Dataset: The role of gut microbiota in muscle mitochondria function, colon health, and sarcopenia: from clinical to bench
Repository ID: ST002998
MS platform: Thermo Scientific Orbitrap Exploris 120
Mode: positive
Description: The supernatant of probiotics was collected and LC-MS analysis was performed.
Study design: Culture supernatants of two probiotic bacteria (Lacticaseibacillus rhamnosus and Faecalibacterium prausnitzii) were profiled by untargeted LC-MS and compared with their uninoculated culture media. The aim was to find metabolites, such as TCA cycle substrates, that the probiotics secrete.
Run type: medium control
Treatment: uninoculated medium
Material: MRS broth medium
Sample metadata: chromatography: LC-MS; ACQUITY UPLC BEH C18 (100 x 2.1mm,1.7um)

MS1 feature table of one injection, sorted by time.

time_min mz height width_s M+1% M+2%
2.65 159.1 1.7e6 3 - -
2.65 488.2 1.5e6 3 - -
2.65 335.1 1.1e6 3 - -
2.65 625.4 1.1e6 5 - -
2.65 170.1 1.0e6 3 - -
2.65 633.4 9.8e5 3 - -
2.65 201.1 9.8e5 7 - -
2.65 512.3 7.7e5 6 - -
2.65 605.1 6.9e5 3 - -
2.65 428.2 5.9e5 4 - -
2.65 376.1 5.7e5 3 - -
2.65 316.2 5.7e5 4 - -
2.65 757.4 5.5e5 2 - -
2.67 306.1 7.5e6 4 11 12
2.67 496.3 6.2e6 4 25 27
2.67 589.2 5.2e6 3 32 -
2.67 322.1 2.5e6 4 - -
2.67 518.3 1.9e6 6 29 -
2.67 283.1 1.4e6 3 - -
2.67 237.1 6.6e5 8 - -
2.68 175.1 4.7e6 11 - -
2.68 135.1 3.3e6 4 - -
2.68 243.1 2.6e6 3 - -
2.68 294.1 2.6e6 3 - -
2.68 363.2 2.3e6 3 - -
2.68 265.1 2.2e6 3 - -
2.68 373.2 1.6e6 4 25 -
2.68 226.1 1.4e6 3 - -
2.68 89.1 1.2e6 4 - -
2.68 442.3 1.0e6 3 - -
2.68 177.1 9.4e5 3 - -
2.68 639.4 8.4e5 3 - -
2.68 281.1 7.7e5 2 - -
2.69 190.1 1.1e6 3 - -
2.69 334.2 1.0e6 3 - -
2.69 268.1 9.6e5 3 - -
2.69 765.5 9.1e5 4 51 -
2.69 431.2 7.0e5 4 - -
2.69 562.3 6.2e5 3 - -
2.69 635.2 5.6e5 3 - -
2.69 341.2 5.4e5 3 - -
2.70 252.1 6.5e6 3 - -
2.70 358.2 3.8e6 4 - -
2.70 253.1 3.0e6 3 - -
2.70 689.4 2.2e6 5 36 -
2.70 407.2 1.6e6 3 - -
2.70 275.1 1.3e6 2 - -
2.70 423.2 1.2e6 3 - -
2.70 260.2 9.7e5 5 - -
2.70 384.2 7.2e5 3 - -
2.70 375.2 6.7e5 4 - -
2.70 572.4 5.7e5 4 - -
2.71 330.2 7.6e6 3 13 -
2.71 461.3 4.0e6 3 26 -
2.71 371.2 2.2e6 4 16 -
2.71 280.1 2.0e6 3 - -
2.71 694.4 1.7e6 5 - -
2.71 345.2 1.6e6 7 - -
2.71 548.3 1.3e6 3 - -
2.71 312.2 9.3e5 3 - -
2.71 451.2 9.2e5 2 - -
2.71 914.5 9.1e5 5 - -
2.71 694.1 6.7e5 5 - -
2.71 845.5 6.5e5 3 37 -
2.71 300.2 6.4e5 4 - -
2.71 693.7 6.3e5 4 - -
2.71 467.2 5.9e5 2 - -
2.71 823.5 5.8e5 5 58 -
2.71 495.2 5.7e5 4 - -
2.71 846.0 5.5e5 3 - -
2.72 446.3 6.6e6 3 19 -
2.72 330.1 4.1e6 5 25 -
2.72 153.1 1.9e6 4 - -
2.72 679.4 6.9e5 5 - -
2.72 709.1 6.1e5 7 - -
2.72 867.5 5.4e5 4 45 -
2.73 490.3 3.8e6 4 - -
2.74 352.2 4.4e6 3 16 -
2.74 140.1 2.8e6 5 - -
2.74 534.3 2.8e6 3 23 -
2.74 491.3 2.1e6 3 23 -
2.74 469.3 1.8e6 3 - -
2.74 156.0 1.2e6 4 - -
2.74 783.0 9.1e5 7 - -
2.74 723.4 8.9e5 3 - -
2.75 578.3 1.8e6 3 - -
2.75 379.2 1.8e6 4 - -
2.75 708.4 9.8e5 8 - -
2.75 262.1 7.8e5 2 - -
2.77 387.3 3.7e6 5 15 -
2.77 220.1 2.6e6 11 - -
2.77 622.4 1.3e6 3 34 -
2.77 504.3 1.3e6 5 - -
2.77 273.1 1.2e6 5 - -
2.77 344.2 6.4e5 5 - -
2.78 391.2 2.3e6 2 - -
2.78 148.1 2.2e6 3 - -
2.78 342.1 9.6e5 3 27 -
2.78 292.2 8.1e5 3 - -
2.78 647.4 8.0e5 3 - -
2.78 129.1 6.0e5 8 - -
2.78 284.1 5.8e5 3 - -
2.78 209.1 5.3e5 17 - -
2.79 176.1 2.0e6 5 - -
2.79 305.1 8.4e5 3 - -
2.79 301.1 6.9e5 2 - -
2.80 552.3 3.5e6 3 - -
2.80 739.1 2.0e6 4 47 -
2.80 710.1 1.4e6 3 - -
2.80 274.2 1.2e6 7 - -
2.80 709.8 1.1e6 5 25 -
2.80 568.3 1.1e6 4 32 -
2.80 695.4 1.1e6 8 - -
2.80 695.1 7.6e5 5 - -
2.80 457.2 6.8e5 3 - -
2.80 498.3 6.5e5 3 - -
2.80 255.2 6.0e5 3 - -
2.80 625.3 5.8e5 3 45 -
2.80 302.2 5.3e5 3 - -
2.81 270.2 8.5e6 3 - -
2.81 177.1 3.0e6 3 - -
2.81 739.5 2.9e6 3 12 -
2.81 724.4 1.7e6 4 30 -
2.81 724.8 1.7e6 4 - -
2.81 739.8 1.5e6 4 - -
2.81 752.5 1.2e6 7 - -
2.81 725.1 1.2e6 4 - -
2.81 723.1 1.1e6 9 - -
2.81 738.1 1.0e6 8 - -
2.81 737.8 9.3e5 9 - -
2.81 195.1 8.9e5 3 - -
2.81 368.2 7.9e5 4 - -
2.81 710.4 7.4e5 4 - -
2.81 708.8 6.9e5 9 - -
2.81 1100.2 6.9e5 3 - -
2.81 723.8 5.8e5 10 - -
2.81 1078.1 5.7e5 3 - -
2.82 768.8 4.4e6 3 - -
2.82 768.5 3.9e6 3 42 -
2.82 753.8 3.7e6 3 29 -
2.82 754.1 3.5e6 4 12 -
2.82 271.2 3.1e6 3 - -
2.82 589.3 2.6e6 3 29 -
2.82 754.5 2.2e6 3 - -
2.82 752.8 1.5e6 4 - -
2.82 283.1 1.5e6 3 - -
2.82 767.1 1.5e6 5 31 -
2.82 796.8 1.4e6 6 - -
2.82 796.5 1.4e6 4 - -
2.82 70.1 1.3e6 9 - -
2.82 194.2 1.2e6 5 - -
2.82 574.3 9.0e5 4 - -
2.82 753.1 7.6e5 7 - -
2.82 1121.7 7.5e5 3 - -
2.82 1099.7 7.4e5 3 61 -
2.82 1122.2 7.3e5 3 - -
2.82 1144.2 7.1e5 3 - -
2.82 275.1 7.0e5 3 - -
2.82 1143.7 6.6e5 3 70 -
2.82 662.4 6.2e5 4 32 -
2.82 125.1 5.9e5 4 - -
2.83 279.1 7.0e6 7 15 -
2.83 130.1 5.2e6 7 - -
2.83 798.2 5.1e6 3 - -
2.83 783.5 4.4e6 3 10 -
2.83 783.1 4.1e6 3 36 -
2.83 797.8 3.7e6 3 39 -
2.83 798.5 3.2e6 3 - -
2.83 769.1 2.8e6 3 - -
2.83 783.8 2.6e6 4 - -
2.83 690.3 1.9e6 2 64 -
2.83 782.1 1.5e6 5 - -
2.83 767.5 1.3e6 6 - -
2.83 811.5 1.3e6 5 - -
2.83 811.1 1.2e6 4 46 -
2.83 112.1 1.2e6 8 - -
2.83 781.8 1.2e6 5 - -
2.83 711.4 1.2e6 5 41 -
2.83 826.2 1.1e6 5 49 -
2.83 203.1 1.1e6 3 - -
2.83 225.1 1.0e6 3 - -
2.83 797.1 8.8e5 5 - -
2.83 767.8 8.7e5 6 - -
2.83 618.3 8.0e5 5 29 -
2.83 520.3 6.4e5 3 - -
2.83 359.2 6.3e5 5 - -
2.83 855.2 5.6e5 5 54 -
2.84 266.1 8.4e6 3 13 -
2.84 827.5 4.8e6 3 21 -
2.84 812.8 4.4e6 3 20 -
2.84 812.5 4.2e6 3 43 -
2.84 827.2 3.9e6 3 39 -
2.84 842.2 3.4e6 4 17 -
2.84 813.2 3.2e6 3 - -
2.84 841.8 3.0e6 4 47 -
2.84 827.8 2.9e6 3 - -
2.84 253.1 2.0e6 3 - -
2.84 239.1 1.8e6 3 - -
2.84 303.1 1.7e6 3 - -
2.84 72.5 1.3e6 3 - -
